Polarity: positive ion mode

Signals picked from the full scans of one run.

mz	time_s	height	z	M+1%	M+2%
499.595	173	4.3e3	3	88	-
558.749	173	4.2e3	2	58	-
452.278	173	1.4e4	2	53	-
516.314	173	1.0e4	-	-	-
577.302	173	8.7e3	2	85	-
637.864	173	7.1e3	-	-	-
698.371	173	4.4e3	-	-	-
416.244	173	4.0e3	2	44	-
886.527	173	4.0e3	1	54	-
659.849	173	3.8e3	-	-	-
508.308	173	3.8e3	-	-	-
577.553	174	1.0e4	2	35	-
637.871	174	7.0e3	-	-	-
588.953	174	5.0e3	3	98	-
660.342	174	4.6e3	-	-	-
694.340	174	4.2e3	-	-	-
681.378	174	6.2e3	2	82	-
502.514	174	4.5e3	-	-	-
520.332	174	2.1e4	-	-	-
525.288	174	9.9e3	-	-	-
239.966	174	8.3e3	1	21	-
445.007	174	7.3e3	2	52	-
445.257	174	7.1e3	2	31	-
462.740	174	5.6e3	-	-	-
423.258	175	1.2e4	2	41	-
494.276	175	9.8e3	2	48	-
329.854	175	6.3e3	3	45	-
370.544	175	4.4e3	3	60	-
583.801	176	1.4e4	2	45	-
591.787	176	1.2e4	2	62	-
394.860	176	9.6e3	3	58	-
480.746	176	5.2e3	-	-	-
480.495	176	4.4e3	2	81	-
627.675	176	2.0e4	3	107	-
631.376	176	1.1e4	1	29	-
471.762	176	8.8e3	-	-	-
630.355	176	7.0e3	2	71	-
575.312	176	5.8e3	-	-	-
640.323	176	4.7e3	3	81	-
603.994	176	3.6e3	3	144	-
389.201	176	7.5e3	3	71	-
562.287	176	6.6e3	3	84	-
506.758	176	5.8e3	2	35	-
583.292	176	5.2e3	-	-	-
421.970	176	4.3e3	2	51	-
422.220	176	3.9e3	-	-	-
528.791	177	2.2e4	2	55	-
419.718	177	1.8e4	2	41	-
536.278	177	7.9e3	2	64	-
506.504	177	4.9e3	2	62	-
626.146	177	4.6e3	-	-	-
782.423	177	4.1e3	2	55	-
441.269	177	1.5e4	2	51	-
618.825	177	1.4e4	2	66	-
412.885	177	1.2e4	3	74	-
343.538	177	5.2e3	3	63	-
438.690	177	3.8e3	-	-	-
621.836	177	1.1e4	2	75	-
661.319	177	5.1e3	2	64	-
448.208	177	4.9e3	-	-	-
629.819	177	4.6e3	-	-	-
571.328	178	1.5e4	2	56	-
375.171	178	7.5e3	2	39	-
375.422	178	5.5e3	-	-	-
503.763	178	5.2e3	2	62	-
499.890	178	7.0e3	3	87	-
606.843	178	1.7e4	2	65	-
607.352	178	9.7e3	2	46	-
257.979	178	7.4e3	-	-	-
613.062	178	4.5e3	2	107	-
569.309	178	4.3e3	-	-	-
575.807	178	3.7e3	2	72	-
276.126	179	8.7e3	-	-	-
239.966	179	8.5e3	-	-	-
613.312	179	6.3e3	-	-	-
574.807	179	5.8e3	-	-	-
231.907	179	5.2e3	-	-	-
448.543	179	4.8e3	3	65	-
459.478	179	1.3e4	-	-	-
441.293	179	1.2e4	2	53	-
611.969	179	6.1e3	-	-	-
673.346	179	5.6e3	2	69	-
656.306	179	4.5e3	2	71	-
374.229	179	4.2e3	-	-	-
459.229	180	1.3e4	2	62	-
612.312	180	7.7e3	-	-	-
684.817	180	6.5e3	2	74	-
703.791	180	4.4e3	-	-	-
469.528	180	3.7e3	3	68	-
437.252	180	1.9e4	2	43	-
436.754	180	1.2e4	-	-	-
553.298	180	7.9e3	2	56	-
702.697	180	4.2e3	3	92	-
783.359	181	8.1e3	-	-	-
652.232	181	4.9e3	-	-	-
188.918	181	9.6e3	-	-	-
231.910	181	8.8e3	-	-	-
151.035	181	6.3e3	-	-	-
280.095	181	6.2e3	-	-	-
216.950	181	3.9e3	-	-	-
539.958	181	8.8e3	1	20	-
556.325	181	6.0e3	2	71	-
507.777	181	4.9e3	-	-	-
809.434	181	4.0e3	2	69	-
540.626	181	4.0e3	-	-	-
783.854	182	1.4e4	2	76	-
496.276	182	5.7e3	3	84	-
617.589	182	5.3e3	2	45	-
563.537	182	4.8e3	-	-	-
535.557	182	4.8e3	3	77	-
626.841	182	7.3e3	2	56	-
608.382	182	6.0e3	-	-	-
652.027	182	6.0e3	1	36	-
523.303	182	5.4e3	3	70	-
617.341	182	4.3e3	2	85	-
652.696	182	4.2e3	-	-	-
257.975	182	7.0e3	-	-	-
626.590	182	6.8e3	2	92	-
523.294	182	4.2e3	3	90	-
257.979	183	6.5e3	-	-	-
553.951	183	4.5e3	-	-	-
418.728	183	8.4e3	2	48	-
478.291	184	6.4e3	2	62	-
575.808	184	3.7e3	2	79	-
540.041	184	1.8e4	-	-	-
539.789	184	1.4e4	2	79	-
918.480	184	7.2e3	3	153	-
719.383	184	7.0e3	3	113	-
730.131	184	6.4e3	2	57	-
540.543	184	5.5e3	-	-	-
656.340	184	5.1e3	2	90	-
459.915	184	4.9e3	3	74	-
729.881	184	4.7e3	2	133	-
699.362	184	4.5e3	1	41	-
552.095	185	2.4e4	-	-	-
559.282	185	9.5e3	-	-	-
698.850	185	8.5e3	-	-	-
559.485	185	6.1e3	-	-	-
698.599	185	5.6e3	2	107	-
559.081	185	5.4e3	-	-	-
502.774	185	4.8e3	2	94	-
459.749	185	3.9e3	3	113	-
491.941	185	1.3e4	3	84	-
552.295	185	1.0e4	-	-	-
817.936	185	9.5e3	2	97	-
558.611	185	7.9e3	-	-	-
836.904	185	5.3e3	2	96	-
484.246	185	5.2e3	2	62	-
656.595	185	4.8e3	2	58	-
828.924	185	3.9e3	2	98	-
558.943	185	3.9e3	-	-	-
569.638	185	7.0e3	3	100	-
427.483	185	6.4e3	2	53	-
834.978	186	1.1e4	2	94	-
427.732	186	5.8e3	-	-	-
539.298	186	1.4e4	3	91	-
442.757	186	6.4e3	2	58	-
443.007	186	5.8e3	-	-	-
808.440	186	5.3e3	2	82	-
600.351	187	5.8e3	2	60	-
243.206	187	2.3e4	1	15	-
497.211	187	1.2e4	3	79	-
745.312	187	5.4e3	2	69	-
140.998	187	4.6e3	-	-	-
703.011	187	4.5e3	3	107	-
497.543	187	9.3e3	-	-	-
451.219	187	8.4e3	-	-	-
833.975	187	4.4e3	2	61	-
470.760	188	1.7e4	2	56	-
556.323	188	1.6e4	3	93	-
422.551	188	7.9e3	3	63	-
633.321	188	5.3e3	2	66	-
614.349	188	9.3e3	2	76	-
655.887	188	8.5e3	2	65	-
513.811	188	5.0e3	-	-	-
537.904	188	5.6e3	3	90	-
403.680	188	5.4e3	-	-	-
403.934	188	5.2e3	-	-	-
913.223	188	4.3e3	-	-	-
273.166	189	1.4e4	1	14	-
279.092	189	7.6e3	-	-	-
692.867	189	5.0e3	2	88	-
559.344	189	8.8e3	1	32	-
217.107	189	5.7e3	-	-	-
724.346	189	5.2e3	2	69	-
904.886	190	2.2e4	2	89	-
616.243	190	1.1e4	3	86	-
229.142	190	8.6e3	-	-	-
923.857	190	6.9e3	2	88	-
916.374	190	4.6e3	2	55	-
239.088	190	1.2e4	-	-	-
260.185	190	8.0e3	-	-	-
840.443	190	8.0e3	1	47	-
439.700	190	5.9e3	2	42	-
541.242	190	5.0e3	3	78	-
537.316	190	3.9e3	-	-	-
572.832	190	7.3e3	2	70	-
204.105	190	6.8e3	-	-	-
239.969	191	8.3e3	-	-	-
477.307	191	8.0e3	2	55	-
863.610	191	6.5e3	-	-	-
863.411	191	5.8e3	1	29	-
863.810	191	5.1e3	-	-	-
864.008	191	3.8e3	-	-	-
239.966	192	8.8e3	-	-	-
521.805	192	7.1e3	2	57	-
837.994	192	7.6e3	-	-	-
837.794	192	7.0e3	-	-	-
838.199	192	6.1e3	-	-	-
838.395	192	4.2e3	-	-	-
286.227	193	1.6e4	2	42	-
430.243	193	2.1e4	1	18	-
503.785	193	6.6e3	-	-	-
503.537	193	5.4e3	2	69	-
579.313	193	5.1e3	2	67	-
855.211	193	4.9e3	-	-	-
548.793	193	9.6e3	2	77	-
272.933	193	8.1e3	-	-	-
854.808	193	7.3e3	-	-	-
855.013	193	5.7e3	-	-	-
854.611	193	5.5e3	-	-	-
165.045	193	4.3e3	-	-	-
878.428	194	8.6e3	1	53	-
450.707	194	4.9e3	2	64	-
619.343	194	3.7e3	-	-	-
879.425	194	3.7e3	-	-	-
735.394	194	6.5e3	2	53	-
588.517	194	6.1e3	-	-	-
553.674	194	5.9e3	-	-	-
553.875	194	5.4e3	-	-	-
691.843	194	4.7e3	2	68	-
553.474	194	3.9e3	-	-	-
735.143	194	3.8e3	2	134	-
476.033	194	6.4e3	-	-	-
231.907	194	5.3e3	-	-	-
594.535	194	5.1e3	2	98	-
588.717	194	5.0e3	-	-	-
475.833	194	5.0e3	-	-	-
588.319	194	3.8e3	-	-	-
843.405	195	1.3e4	-	-	-
843.204	195	1.0e4	1	22	-
843.807	195	7.6e3	-	-	-
594.788	195	7.2e3	2	39	-
843.003	195	4.9e3	1	80	-
843.608	195	1.0e4	-	-	-
832.775	195	4.9e3	3	82	-
476.233	195	4.2e3	-	-	-
817.795	195	1.4e4	-	-	-
817.591	195	1.1e4	-	-	-
825.381	195	3.6e3	-	-	-
817.995	196	1.1e4	-	-	-
450.040	196	7.4e3	-	-	-
339.046	196	7.0e3	1	19	-
818.195	196	6.5e3	-	-	-
610.603	196	5.6e3	-	-	-
625.646	196	5.0e3	3	92	-
817.390	196	4.7e3	-	-	-
869.195	196	4.7e3	2	167	-
818.389	196	4.6e3	-	-	-
215.048	196	4.3e3	-	-	-
427.884	196	2.1e4	3	70	-
696.161	196	1.9e4	-	-	-
696.362	196	1.4e4	1	13	-
695.559	196	1.3e4	1	40	-
579.966	196	1.3e4	3	96	-
869.445	196	8.7e3	2	65	-
652.311	196	8.6e3	2	73	-
579.800	196	7.8e3	3	158	-
660.295	196	7.7e3	2	75	-
644.327	196	7.4e3	2	58	-
422.559	196	4.5e3	3	64	-
663.301	196	4.5e3	2	63	-
440.536	196	4.5e3	3	61	-
563.809	196	1.1e4	2	55	-
259.203	196	1.0e4	-	-	-
239.969	197	8.5e3	-	-	-
903.956	197	4.3e3	2	97	-
666.627	197	3.9e3	2	43	-
553.779	197	8.9e3	2	39	-
553.529	197	7.4e3	2	84	-
203.063	197	7.1e3	-	-	-
737.703	197	4.1e3	3	141	-
315.078	198	5.4e3	-	-	-
406.653	198	6.6e3	2	32	-
736.378	199	1.2e4	2	69	-
649.326	199	8.0e3	3	88	-
471.942	199	5.4e3	-	-	-
700.862	199	4.2e3	2	73	-
666.853	199	5.1e3	2	73	-
285.131	199	4.4e3	-	-	-
185.115	200	6.6e3	-	-	-
790.582	200	3.6e3	-	-	-
846.069	200	1.9e4	-	-	-
988.226	200	1.6e4	-	-	-
987.225	200	1.3e4	-	-	-
846.269	200	1.3e4	-	-	-
939.848	200	1.1e4	-	-	-
830.595	200	8.8e3	-	-	-
797.972	200	6.1e3	-	-	-
797.772	200	5.6e3	-	-	-
830.761	200	5.5e3	-	-	-
940.294	200	4.7e3	-	-	-
798.170	200	4.4e3	-	-	-
996.964	200	4.4e3	2	82	-
996.707	200	4.1e3	2	124	-
790.380	200	4.1e3	-	-	-
651.132	200	1.1e4	-	-	-
940.182	200	6.9e3	-	-	-
905.918	200	6.0e3	-	-	-
712.226	200	5.4e3	-	-	-
651.289	200	5.1e3	-	-	-
907.024	200	4.3e3	-	-	-
907.224	200	4.0e3	-	-	-
769.335	201	2.3e4	-	-	-
650.976	201	1.2e4	-	-	-
939.738	201	9.4e3	3	105	-
472.277	201	6.4e3	2	48	-
939.624	201	5.8e3	3	180	-
996.510	201	4.0e3	-	-	-
895.623	201	9.6e3	-	-	-
746.524	201	9.0e3	3	74	-
895.821	201	8.8e3	-	-	-
895.422	201	7.8e3	1	26	-
746.360	201	7.4e3	3	120	-
896.021	201	5.9e3	-	-	-
896.225	201	4.1e3	-	-	-
240.150	201	1.4e4	-	-	-
846.464	201	5.4e3	-	-	-
536.280	201	4.6e3	2	64	-
746.191	201	3.7e3	-	-	-
690.621	202	6.2e3	3	101	-
678.852	202	5.5e3	2	92	-
870.010	202	9.8e3	-	-	-
725.178	202	8.1e3	-	-	-
870.209	202	8.1e3	-	-	-
703.268	202	7.3e3	3	113	-
869.809	202	7.3e3	1	34	-
870.414	202	6.4e3	-	-	-
725.010	202	6.2e3	3	111	-
725.514	202	4.9e3	-	-	-
527.954	202	4.4e3	2	56	-
527.702	202	4.4e3	-	-	-
869.611	202	4.1e3	-	-	-
870.612	202	3.7e3	-	-	-
639.026	202	9.6e3	3	105	-
594.547	202	8.5e3	-	-	-
594.296	202	6.6e3	2	89	-
942.393	202	6.1e3	2	82	-
792.056	202	3.8e3	3	122	-
663.860	203	4.1e3	2	57	-
726.913	204	9.9e3	2	48	-
726.663	204	5.9e3	2	141	-
830.759	204	4.1e3	-	-	-
991.185	204	1.2e4	-	-	-
991.500	204	7.3e3	-	-	-
933.297	204	4.7e3	-	-	-
830.360	204	4.6e3	-	-	-
648.555	204	4.1e3	-	-	-
655.342	205	2.1e4	1	36	-
932.941	205	9.1e3	-	-	-
656.342	205	7.5e3	-	-	-
810.438	205	4.5e3	-	-	-
648.563	205	4.2e3	-	-	-
633.357	205	4.1e3	-	-	-
810.697	205	3.8e3	-	-	-
584.353	205	4.2e3	3	91	-
881.448	205	3.8e3	-	-	-
744.673	205	3.7e3	-	-	-
991.313	205	1.0e4	-	-	-
203.064	206	7.6e3	-	-	-
772.199	206	6.6e3	-	-	-
771.997	206	6.5e3	-	-	-
772.401	206	6.0e3	-	-	-
881.166	206	4.4e3	-	-	-
772.599	206	4.0e3	-	-	-
583.292	206	3.9e3	-	-	-
842.800	206	1.9e4	-	-	-
842.397	206	1.8e4	1	23	-
842.196	206	7.9e3	-	-	-
850.187	206	4.0e3	-	-	-
842.598	207	2.1e4	-	-	-
842.999	207	1.3e4	-	-	-
873.942	207	8.9e3	2	86	-
707.948	207	7.9e3	3	126	-
843.202	207	7.4e3	-	-	-
849.990	207	4.0e3	-	-	-
805.393	207	3.9e3	-	-	-
595.615	207	3.7e3	3	90	-
707.954	207	8.5e3	3	118	-
846.011	207	5.8e3	-	-	-
752.367	207	4.3e3	-	-	-
615.701	208	8.5e3	-	-	-
615.903	208	7.7e3	-	-	-
769.372	208	5.2e3	2	63	-
846.213	208	4.9e3	-	-	-
845.807	208	4.1e3	-	-	-
846.414	208	3.8e3	-	-	-
231.907	208	5.2e3	-	-	-
616.103	208	4.8e3	-	-	-
615.499	208	4.6e3	1	27	-
